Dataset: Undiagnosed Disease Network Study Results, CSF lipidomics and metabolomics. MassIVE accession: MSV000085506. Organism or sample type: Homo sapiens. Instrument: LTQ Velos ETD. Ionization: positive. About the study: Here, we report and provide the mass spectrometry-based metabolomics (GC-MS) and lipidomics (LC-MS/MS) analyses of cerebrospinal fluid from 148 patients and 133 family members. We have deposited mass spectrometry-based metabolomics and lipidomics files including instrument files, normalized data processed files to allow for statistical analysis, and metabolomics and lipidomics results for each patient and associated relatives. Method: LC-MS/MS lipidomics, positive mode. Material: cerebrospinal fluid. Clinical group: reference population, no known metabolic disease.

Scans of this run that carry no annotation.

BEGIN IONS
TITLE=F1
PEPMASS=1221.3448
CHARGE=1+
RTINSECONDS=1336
267.0430 7
281.1126 13
281.9072 5
299.2033 5
341.0064 12
355.0570 21
356.1422 21
359.9732 8
371.1011 5
429.1584 30
430.0436 18
431.1890 15
445.1699 5
503.0829 30
504.1151 7
577.0224 5
579.0342 6
859.7878 7
874.9447 7
962.8206 6
995.0490 5
1169.1757 9
1170.1133 4
1171.3868 7
1179.5259 5
1184.1163 16
1186.5579 34
1187.3427 100
END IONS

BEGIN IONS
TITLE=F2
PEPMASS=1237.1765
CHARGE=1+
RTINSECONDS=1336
1012.0615 3
1025.9917 8
1100.0020 23
1113.1814 7
1114.1083 25
1129.9036 75
1187.9497 100
1201.5006 14
1202.2672 36
1204.0073 23
1219.9624 54
END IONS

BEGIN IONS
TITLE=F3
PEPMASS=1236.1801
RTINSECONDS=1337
1025.0931 7
1098.9694 38
1112.4806 5
1113.1300 25
1127.8629 3
1129.0582 60
1185.5359 3
1187.0002 100
1188.1128 4
1200.3397 5
1201.0952 40
1202.2294 3
1203.0566 18
1218.2480 8
1219.1007 40
1220.1584 3
END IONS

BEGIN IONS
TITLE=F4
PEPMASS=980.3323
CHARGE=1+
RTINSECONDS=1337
120.9660 10
149.0447 13
176.9710 4
197.7898 4
200.0847 4
221.0846 16
223.0641 14
225.0427 11
234.0186 4
266.9984 24
272.9795 3
281.0517 36
285.0100 31
299.0620 20
324.9862 5
329.8911 3
341.0184 59
355.0703 100
359.0283 38
374.2060 27
415.0347 5
429.0911 13
487.2250 7
516.4481 4
629.4904 25
656.3779 4
727.4724 12
816.2018 5
END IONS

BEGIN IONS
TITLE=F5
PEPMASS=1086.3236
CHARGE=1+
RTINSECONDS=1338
267.8397 22
281.0251 12
283.1753 7
298.8471 7
354.9655 36
356.1967 77
372.1099 14
429.1112 35
430.0084 30
445.2655 7
446.1708 10
503.2098 15
504.2672 44
558.4617 17
577.3052 12
652.6345 9
788.6832 21
807.7188 11
864.3707 8
982.1377 8
985.4234 8
999.4142 14
1017.6086 6
1023.9529 13
1034.7815 19
1037.0471 8
1038.3138 100
1052.4735 63
END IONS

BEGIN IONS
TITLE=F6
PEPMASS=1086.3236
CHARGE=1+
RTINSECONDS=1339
281.0531 15
284.8784 8
323.1868 8
325.0784 12
341.0382 14
355.0661 47
371.1954 13
416.1138 4
429.0188 39
503.1752 78
519.2227 10
593.3462 6
765.4465 6
814.5966 7
836.8680 9
891.3471 7
956.6815 5
982.0358 10
987.9945 4
997.9675 6
1001.8012 9
1025.5725 5
1029.2018 8
1036.6943 44
1037.3507 100
1041.7921 5
1051.3199 34
1070.1204 14
END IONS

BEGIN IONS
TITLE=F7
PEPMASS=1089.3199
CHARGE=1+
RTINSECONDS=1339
238.1807 6
268.0799 11
355.2995 14
355.9814 11
357.1591 14
374.1627 6
415.1418 8
429.1952 32
430.2196 11
445.3045 6
452.4460 6
460.3305 6
503.1356 7
504.2581 15
594.2100 16
800.3325 7
805.5283 14
833.9135 6
986.7362 6
1022.3374 11
1024.3695 10
1040.1354 100
1040.8539 13
1051.5416 9
1053.4467 24
1054.4386 15
1061.7151 17
1071.7494 9
END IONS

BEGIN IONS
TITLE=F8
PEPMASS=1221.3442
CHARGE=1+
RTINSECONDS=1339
281.0381 9
325.1725 10
325.9910 8
355.1277 9
411.8161 23
419.2612 11
428.9922 41
430.0120 23
445.2748 22
504.0416 8
591.4050 15
686.6135 10
726.3403 17
736.4091 11
742.2129 7
883.4565 7
948.3082 9
997.7687 14
1031.8856 10
1136.7764 20
1139.7925 8
1161.8154 11
1170.2957 18
1176.6174 18
1178.8607 9
1184.7062 15
1186.3461 100
1203.1040 6
END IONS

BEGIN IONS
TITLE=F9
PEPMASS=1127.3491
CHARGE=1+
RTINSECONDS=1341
251.0931 11
428.9631 42
510.3795 9
778.9088 22
950.9980 33
951.7136 4
966.1382 24
1040.1649 100
1048.3650 29
1074.8845 6
1076.0288 31
1077.9498 5
END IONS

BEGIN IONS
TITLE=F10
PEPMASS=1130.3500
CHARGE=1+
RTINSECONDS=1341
281.0237 5
463.4811 15
481.2275 26
505.2182 52
676.6140 10
760.1190 11
781.5338 18
808.1085 10
840.9028 23
913.6467 21
967.9488 23
968.8261 25
1012.6442 14
1025.8711 10
1027.4600 32
1040.0349 15
1041.0680 6
1042.4796 28
1045.8896 14
1074.5388 8
1085.9005 7
1093.8693 54
1111.8279 100
1112.7865 19
1114.2201 21
END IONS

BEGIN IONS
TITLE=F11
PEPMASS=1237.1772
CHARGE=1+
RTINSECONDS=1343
1014.1409 4
1027.1884 4
1028.1295 13
1101.4877 20
1102.1688 27
1115.2273 9
1116.0663 26
1118.1434 4
1132.0759 10
1181.2518 5
1189.5287 23
1190.2007 100
1203.1462 10
1204.1550 56
1205.4161 5
1206.0825 36
1206.7015 4
1221.3951 15
1222.1129 74
1222.7794 6
END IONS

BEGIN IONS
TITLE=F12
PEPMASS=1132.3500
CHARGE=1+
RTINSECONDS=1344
492.7020 31
505.2667 30
724.6142 43
746.5822 26
783.8020 24
784.9951 17
801.7808 26
812.7367 51
847.6677 31
850.8072 27
910.0773 23
968.8138 45
992.5495 18
1005.9335 35
1044.0817 23
1057.7833 20
1068.8025 48
1070.1885 29
1072.6375 24
1074.7335 27
1075.7982 16
1087.0814 100
1093.1290 17
1095.9764 27
1096.8569 60
1102.1935 43
1114.3173 48
1115.0249 53
END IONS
